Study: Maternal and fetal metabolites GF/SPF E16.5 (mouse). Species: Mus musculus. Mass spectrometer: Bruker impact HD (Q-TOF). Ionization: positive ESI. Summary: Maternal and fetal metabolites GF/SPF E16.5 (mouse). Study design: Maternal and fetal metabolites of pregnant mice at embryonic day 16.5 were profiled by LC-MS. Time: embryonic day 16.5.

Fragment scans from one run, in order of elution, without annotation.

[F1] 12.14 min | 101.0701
98.0060 | 32; 98.9945 | 43; 101.0704 | 1000

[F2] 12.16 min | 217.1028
89.0615 | 131; 135.9270 | 62; 147.0872 | 118; 175.1208 | 76; 175.9553 | 59; 217.1032 | 1000

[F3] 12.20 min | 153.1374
124.0844 | 57; 125.1068 | 64; 153.1378 | 1000

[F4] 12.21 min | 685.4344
117.0858 | 27; 207.0329 | 35; 261.1653 | 29; 282.2622 | 30; 287.0020 | 27; 312.2981 | 27; 341.1916 | 62; 342.1913 | 27; 389.1891 | 25; 441.2011 | 26; 458.2870 | 24; 495.2692 | 25; 551.3163 | 29; 551.5047 | 25; 560.9368 | 27; 568.5605 | 40; 573.2972 | 24; 643.4572 | 26; 665.4664 | 40; 680.9933 | 25; 683.4702 | 26; 685.4358 | 1000

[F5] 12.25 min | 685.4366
81.0284 | 35; 87.0419 | 102; 88.0467 | 21; 184.0749 | 50; 200.1242 | 18; 258.1641 | 27; 285.7065 | 19; 316.2065 | 19; 328.0733 | 18; 374.2478 | 34; 497.2888 | 23; 551.3248 | 21; 553.3468 | 18; 559.3074 | 35; 665.4555 | 32; 666.5547 | 20; 667.6360 | 18; 668.4760 | 18; 681.9769 | 24; 682.6682 | 18; 683.4202 | 19; 685.4356 | 1000

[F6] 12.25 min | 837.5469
81.0694 | 24; 86.0962 | 25; 124.9999 | 27; 146.9804 | 21; 155.0121 | 20; 178.1226 | 33; 184.0727 | 1000; 185.0739 | 49; 207.9937 | 24; 341.3061 | 24; 577.5364 | 24; 650.5264 | 28; 651.5353 | 466; 652.5330 | 221; 653.5370 | 44; 774.5125 | 28; 833.5884 | 49; 834.5164 | 27; 834.5974 | 121; 835.5310 | 49; 835.6071 | 68

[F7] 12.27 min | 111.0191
78.9977 | 341; 79.9960 | 281; 88.0032 | 1000; 88.9997 | 817; 96.9912 | 488; 97.0080 | 915; 97.0527 | 244; 97.9991 | 732; 100.0111 | 378; 105.9414 | 354; 105.9971 | 207; 106.0139 | 281; 108.9991 | 427; 109.0153 | 841; 111.0173 | 403

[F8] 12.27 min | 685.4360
87.0423 | 105; 101.0990 | 25; 135.0863 | 14; 170.0937 | 18; 174.9738 | 15; 184.0393 | 16; 184.0756 | 26; 197.1132 | 13; 200.1143 | 18; 203.1228 | 26; 203.1450 | 27; 229.1453 | 26; 230.1470 | 18; 258.1437 | 13; 314.2330 | 13; 323.1951 | 13; 324.2881 | 14; 496.2680 | 25; 554.3340 | 14; 636.9915 | 14; 682.0019 | 14; 685.4337 | 1000

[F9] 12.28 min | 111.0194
78.9975 | 257; 83.9954 | 130; 88.0043 | 222; 88.9980 | 115; 91.0108 | 142; 97.0088 | 1000; 98.0055 | 126; 99.9031 | 65; 100.0131 | 257; 109.0191 | 123; 111.0162 | 142

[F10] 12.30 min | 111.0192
78.9989 | 531; 83.9975 | 84; 88.0028 | 898; 97.0083 | 1000; 98.0020 | 137; 107.0088 | 124; 109.0033 | 58

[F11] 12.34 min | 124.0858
80.0512 | 18; 83.0574 | 12; 124.0862 | 1000

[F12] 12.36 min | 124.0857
83.0596 | 9; 106.0296 | 17; 107.0589 | 10; 115.9605 | 13; 116.9697 | 13; 124.0853 | 1000

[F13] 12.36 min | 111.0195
78.9984 | 162; 88.0043 | 1000; 88.9961 | 37; 97.0083 | 491; 97.9983 | 188; 100.0126 | 204; 106.0150 | 180; 109.0199 | 133

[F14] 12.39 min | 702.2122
184.0713 | 244; 223.0637 | 490; 225.0422 | 205; 266.9976 | 186; 281.0508 | 226; 285.0057 | 147; 297.0812 | 127; 299.0603 | 218; 300.0627 | 103; 355.0682 | 430; 356.0646 | 108; 357.0641 | 91; 359.0278 | 190; 371.0993 | 1000; 372.1001 | 286; 429.0894 | 213; 430.0869 | 125; 445.1186 | 438; 446.1256 | 152; 447.1130 | 94; 563.5382 | 104; 702.2120 | 145

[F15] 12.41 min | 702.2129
184.0726 | 703; 223.0641 | 822; 225.0389 | 331; 268.0005 | 173; 281.0490 | 307; 285.0097 | 247; 286.0089 | 225; 297.0823 | 329; 299.0606 | 488; 341.0151 | 210; 355.0688 | 1000; 356.0702 | 321; 357.0670 | 237; 359.0297 | 221; 371.0998 | 948; 372.1011 | 445; 373.0921 | 200; 429.0874 | 480; 445.1216 | 325; 446.1196 | 198; 563.5397 | 367; 702.2200 | 203

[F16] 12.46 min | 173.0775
113.0693 | 44; 114.0932 | 105; 117.9786 | 73; 120.9094 | 63; 130.0582 | 114; 131.0817 | 63; 151.9355 | 63; 173.0788 | 1000

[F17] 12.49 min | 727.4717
81.0680 | 40; 87.0432 | 116; 123.1150 | 51; 125.0005 | 63; 146.9811 | 45; 164.0067 | 57; 184.0727 | 1000; 185.0805 | 61; 261.1682 | 46; 337.2771 | 104; 339.2878 | 118; 390.2683 | 86; 392.2939 | 41; 585.5199 | 63; 685.4393 | 483; 686.4363 | 368; 687.4395 | 66; 704.4631 | 61; 724.5389 | 68; 725.0034 | 142; 725.5100 | 102; 727.4780 | 769

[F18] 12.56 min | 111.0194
78.9970 | 637; 83.9994 | 327; 84.0719 | 65; 88.0053 | 1000; 89.0041 | 393; 93.0023 | 208; 97.0081 | 524; 99.0208 | 256; 106.0121 | 137; 109.0190 | 714

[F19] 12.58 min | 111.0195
78.9983 | 1000; 88.0006 | 565; 88.9989 | 212; 91.0087 | 485; 93.0017 | 333; 97.0083 | 758; 97.9988 | 232; 100.0146 | 1000; 106.0127 | 535; 109.0162 | 748

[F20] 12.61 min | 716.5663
124.9984 | 28; 184.0714 | 369; 252.2672 | 200; 253.2703 | 28; 264.2672 | 1000; 265.2699 | 186; 272.2555 | 46; 282.2776 | 122; 506.4808 | 34; 518.4906 | 206; 519.5023 | 112; 520.5076 | 54; 521.5122 | 28; 536.5062 | 319; 537.5062 | 125; 538.5001 | 23; 554.5132 | 42; 698.5560 | 529; 699.5558 | 203; 700.5596 | 33

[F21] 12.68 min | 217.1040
80.9464 | 81; 134.0701 | 94; 135.9273 | 134; 142.0471 | 84; 174.9540 | 198; 175.0138 | 57; 176.9496 | 67; 189.1216 | 114; 217.1031 | 1000

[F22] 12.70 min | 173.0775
130.0605 | 105; 131.0723 | 54; 151.9353 | 61; 173.0769 | 1000

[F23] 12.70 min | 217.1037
80.9477 | 52; 83.0849 | 69; 133.9298 | 75; 151.9377 | 46; 162.1180 | 52; 169.9513 | 60; 170.9670 | 63; 174.9513 | 124; 192.9592 | 37; 200.2029 | 103; 217.1053 | 1000

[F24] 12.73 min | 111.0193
78.9981 | 867; 88.0034 | 1000; 92.9994 | 194; 97.0086 | 357; 98.0010 | 612; 100.0098 | 571; 109.0189 | 347

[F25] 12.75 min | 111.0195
78.9968 | 378; 83.9930 | 154; 87.9883 | 161; 88.0031 | 1000; 88.1027 | 259; 96.0677 | 175; 97.0082 | 294; 97.9974 | 406; 99.9957 | 140; 100.0130 | 91; 106.0129 | 420; 109.0162 | 245

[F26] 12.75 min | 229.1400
145.9528 | 111; 148.0867 | 97; 150.0734 | 148; 161.0170 | 79; 161.1033 | 65; 163.9652 | 97; 184.8853 | 107; 211.1215 | 111; 229.1405 | 1000

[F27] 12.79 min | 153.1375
110.0660 | 57; 116.9688 | 41; 125.9608 | 61; 153.1372 | 1000

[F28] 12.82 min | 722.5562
85.1031 | 10; 124.9977 | 20; 146.9782 | 16; 162.0986 | 10; 184.0718 | 197; 185.0757 | 46; 314.2778 | 8; 361.2705 | 16; 363.2891 | 8; 504.3471 | 10; 521.4586 | 11; 543.4345 | 14; 560.5074 | 11; 663.4524 | 8; 667.4351 | 11; 668.4335 | 12; 684.9590 | 9; 685.4446 | 19; 686.4464 | 8; 719.5772 | 27; 720.5739 | 51; 722.5560 | 1000

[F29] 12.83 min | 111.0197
78.9986 | 1000; 83.9980 | 234; 88.0039 | 425; 93.0692 | 93; 97.0087 | 929; 98.0007 | 257; 100.0108 | 580; 106.0126 | 142; 111.0197 | 119

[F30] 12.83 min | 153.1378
125.0930 | 54; 145.0448 | 113; 153.1388 | 1000

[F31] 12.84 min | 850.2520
146.9815 | 149; 207.0298 | 138; 223.0614 | 327; 225.0430 | 174; 266.9980 | 192; 281.0515 | 246; 282.0504 | 177; 285.0057 | 167; 299.0574 | 362; 341.0182 | 146; 355.0687 | 1000; 356.0659 | 302; 357.0692 | 176; 359.0299 | 248; 371.1004 | 861; 372.1010 | 224; 429.0922 | 277; 430.0889 | 160; 445.1184 | 328; 446.1181 | 258; 808.0016 | 192; 850.2504 | 292

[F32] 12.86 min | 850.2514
149.0450 | 253; 184.0749 | 175; 207.0296 | 206; 223.0611 | 322; 225.0419 | 284; 266.9988 | 215; 281.0517 | 189; 285.0086 | 232; 299.0598 | 438; 355.0687 | 1000; 356.0705 | 392; 357.0546 | 170; 359.0248 | 301; 371.0983 | 752; 372.1042 | 292; 429.0854 | 356; 430.0864 | 145; 445.1245 | 219; 446.1224 | 307; 669.4907 | 255; 670.5005 | 190; 808.0035 | 190

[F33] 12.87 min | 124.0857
83.0580 | 23; 116.9722 | 7; 124.0853 | 1000

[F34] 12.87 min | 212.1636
130.0838 | 741; 131.0781 | 133; 150.1010 | 181; 153.9930 | 145; 170.1912 | 126; 171.1954 | 193; 195.0530 | 84; 195.1186 | 126; 200.0916 | 217; 212.1615 | 1000

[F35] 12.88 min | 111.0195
83.9958 | 284; 88.0039 | 459; 90.0235 | 550; 93.0010 | 339; 97.0088 | 1000; 97.9994 | 358; 100.0104 | 495; 104.9071 | 321; 106.0134 | 303

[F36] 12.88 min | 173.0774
87.0438 | 80; 130.0569 | 146; 173.0746 | 1000

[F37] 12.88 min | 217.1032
80.9460 | 37; 84.0343 | 29; 127.9642 | 42; 151.9420 | 42; 174.9556 | 118; 175.0905 | 53; 175.1201 | 116; 198.1962 | 96; 217.1026 | 1000

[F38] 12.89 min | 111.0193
78.9995 | 957; 88.0051 | 1000; 89.0007 | 634; 97.0087 | 559; 98.0058 | 290; 100.0688 | 194

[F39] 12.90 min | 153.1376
110.0693 | 115; 122.0542 | 18; 136.0848 | 28; 151.1261 | 25; 153.1367 | 1000

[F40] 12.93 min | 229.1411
95.0608 | 55; 140.9926 | 58; 142.9870 | 130; 145.9570 | 50; 149.0729 | 48; 157.0897 | 72; 169.0942 | 55; 184.0553 | 77; 229.1389 | 1000

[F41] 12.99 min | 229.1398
119.9756 | 100; 123.1165 | 63; 130.0848 | 69; 144.0794 | 72; 148.0792 | 94; 149.0671 | 69; 163.9611 | 176; 164.9569 | 47; 173.1334 | 81; 186.9789 | 41; 189.1033 | 78; 212.1275 | 53; 229.1385 | 1000

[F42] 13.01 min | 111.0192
78.9961 | 136; 83.9951 | 278; 88.0014 | 787; 93.0007 | 385; 97.0088 | 1000; 97.9999 | 201; 100.0116 | 189; 108.9144 | 83; 109.0100 | 95; 109.0346 | 225

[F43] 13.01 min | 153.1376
93.0655 | 26; 95.0738 | 30; 134.0702 | 36; 135.0872 | 29; 153.1378 | 1000

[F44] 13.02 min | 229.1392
119.9717 | 112; 130.0834 | 130; 142.9878 | 121; 145.9564 | 206; 148.0820 | 121; 163.9589 | 76; 171.0606 | 112; 186.1005 | 112; 211.1206 | 81; 229.1398 | 1000

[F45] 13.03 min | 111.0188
78.9724 | 48; 78.9986 | 531; 83.9964 | 305; 88.0033 | 1000; 88.0705 | 53; 88.9045 | 77; 89.0044 | 106; 92.9987 | 32; 97.0093 | 866; 97.9996 | 120; 100.0115 | 130; 100.9177 | 24; 106.0130 | 34; 109.0183 | 144; 111.0186 | 41

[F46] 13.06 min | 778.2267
146.9800 | 329; 184.0721 | 1000; 223.0627 | 403; 281.0501 | 245; 299.0601 | 588; 355.0681 | 778; 356.0680 | 522; 357.0626 | 191; 359.0284 | 271; 360.0289 | 189; 371.1026 | 866; 372.1028 | 409; 373.0899 | 182; 385.2759 | 544; 386.2785 | 218; 429.0881 | 288; 430.0850 | 250; 445.1210 | 339; 503.1006 | 181; 723.4886 | 178; 776.2341 | 198; 776.5588 | 701

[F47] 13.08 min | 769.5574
146.9843 | 66; 184.0728 | 157; 194.9990 | 116; 203.1787 | 70; 330.2780 | 46; 341.3044 | 214; 342.3076 | 45; 577.5326 | 48; 578.5220 | 47; 624.5100 | 352; 625.5057 | 252; 626.5117 | 87; 627.5334 | 1000; 628.5397 | 416; 629.5466 | 167; 709.4929 | 67; 710.5127 | 43; 765.5258 | 109; 766.4683 | 64; 766.5323 | 318; 767.5308 | 49; 769.5565 | 362

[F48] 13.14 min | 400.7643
125.0005 | 222; 184.0710 | 1000; 185.0794 | 209; 212.0570 | 251; 216.0358 | 146; 258.0054 | 155; 283.9651 | 255; 371.2383 | 180; 372.2459 | 506; 375.0575 | 151; 378.7575 | 209; 379.7605 | 247; 380.2465 | 414; 380.7479 | 431; 381.2513 | 176; 381.6933 | 184; 388.7601 | 151; 389.2059 | 289; 389.2504 | 640; 389.7583 | 557; 390.2546 | 339; 391.2692 | 226

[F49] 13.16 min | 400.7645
86.0963 | 85; 184.0733 | 1000; 206.0319 | 81; 270.0144 | 81; 293.1609 | 132; 307.1652 | 85; 371.2489 | 261; 371.7491 | 114; 378.7764 | 99; 380.2578 | 232; 381.2545 | 128; 381.7480 | 157; 383.2739 | 77; 386.4311 | 95; 388.7597 | 91; 389.2588 | 427; 389.7626 | 246; 390.2462 | 155; 390.7488 | 114; 391.2548 | 75; 391.7659 | 68; 399.2114 | 81

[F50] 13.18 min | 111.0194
78.9982 | 590; 83.9946 | 54; 84.9945 | 118; 88.0036 | 1000; 89.0005 | 56; 91.0119 | 61; 93.0026 | 57; 97.0086 | 613; 97.9835 | 57; 98.0004 | 231; 98.0184 | 97; 100.0109 | 373; 100.9704 | 21; 106.0156 | 147; 109.0178 | 188; 111.0169 | 104

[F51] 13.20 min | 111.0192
78.9995 | 275; 79.9961 | 70; 83.9983 | 93; 87.9559 | 50; 88.0045 | 1000; 88.0290 | 32; 88.1190 | 25; 89.0028 | 300; 92.9976 | 59; 97.0095 | 941; 98.0001 | 233; 99.9916 | 74; 100.0143 | 373; 102.9537 | 54; 106.0127 | 178; 107.0096 | 151; 109.0161 | 97; 111.0189 | 208

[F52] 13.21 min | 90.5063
78.9964 | 268; 88.0038 | 1000; 88.5054 | 81

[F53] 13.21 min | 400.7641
79.0531 | 140; 158.0089 | 100; 184.0730 | 1000; 258.1053 | 83; 272.0133 | 96; 293.1551 | 96; 294.1602 | 113; 295.1469 | 92; 371.2490 | 604; 371.7520 | 86; 372.2425 | 244; 378.7312 | 119; 378.7596 | 142; 379.2448 | 152; 380.2492 | 697; 380.7516 | 102; 381.2430 | 217; 387.7574 | 136; 389.2546 | 910; 389.7562 | 301; 390.2454 | 230; 391.2595 | 173

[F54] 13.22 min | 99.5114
78.9982 | 443; 88.0045 | 1000; 97.0094 | 891; 98.0065 | 351

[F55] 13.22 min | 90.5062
78.9986 | 411; 83.9962 | 262; 87.0076 | 76; 87.8895 | 47; 87.9164 | 43; 88.0032 | 1000; 88.0414 | 33; 88.9771 | 26; 89.0009 | 170

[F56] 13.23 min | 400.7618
166.0643 | 83; 184.0724 | 1000; 258.0045 | 70; 270.0111 | 113; 293.1545 | 103; 294.1475 | 89; 295.1525 | 83; 371.2475 | 504; 371.7481 | 171; 372.2459 | 135; 372.7526 | 137; 378.7575 | 184; 380.2521 | 404; 380.7563 | 146; 381.2479 | 260; 381.7490 | 82; 387.7612 | 163; 389.2568 | 931; 389.7587 | 502; 390.2539 | 425; 390.7556 | 82; 391.2487 | 80

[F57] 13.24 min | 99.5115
74.9351 | 39; 78.9992 | 208; 80.9957 | 73; 83.9981 | 151; 88.0034 | 1000; 88.0974 | 71; 89.0004 | 274; 91.0052 | 53; 92.9469 | 39; 93.0019 | 64; 93.9983 | 78; 97.0079 | 683; 98.0046 | 404

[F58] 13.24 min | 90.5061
78.9983 | 198; 83.9967 | 36; 88.0031 | 1000; 89.0006 | 55

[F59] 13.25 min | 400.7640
124.9996 | 75; 184.0716 | 1000; 185.0748 | 69; 264.2719 | 100; 293.1539 | 55; 294.1661 | 81; 295.1501 | 59; 369.7467 | 76; 371.2471 | 493; 371.7437 | 147; 372.2413 | 120; 372.7494 | 86; 378.7580 | 160; 380.2525 | 562; 380.7513 | 110; 381.2462 | 184; 387.7581 | 98; 389.2577 | 775; 389.7592 | 413; 390.2567 | 289; 390.7561 | 85; 391.2554 | 100

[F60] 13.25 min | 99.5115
74.9353 | 123; 76.9325 | 41; 78.0043 | 98; 79.0000 | 453; 79.9972 | 98; 87.9810 | 80; 88.0035 | 1000; 89.0019 | 323; 91.0079 | 178; 92.9461 | 46; 93.0035 | 91; 97.0084 | 786; 98.0056 | 253

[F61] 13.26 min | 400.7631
124.9994 | 61; 184.0727 | 1000; 185.0755 | 68; 258.0032 | 57; 293.1522 | 124; 294.1595 | 60; 371.2431 | 271; 371.7438 | 58; 372.2422 | 158; 378.7504 | 92; 379.2559 | 43; 380.2494 | 236; 380.7504 | 78; 381.2482 | 121; 381.7473 | 56; 387.7536 | 73; 389.2565 | 569; 389.7569 | 256; 390.2537 | 262; 390.7611 | 78; 391.2580 | 69; 398.7548 | 48

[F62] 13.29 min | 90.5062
77.9992 | 47; 78.9985 | 389; 79.9960 | 67; 82.9954 | 31; 83.9965 | 107; 87.0037 | 176; 88.0034 | 1000; 89.0003 | 99

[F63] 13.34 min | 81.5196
75.0100 | 22; 78.9839 | 35; 79.0174 | 1000
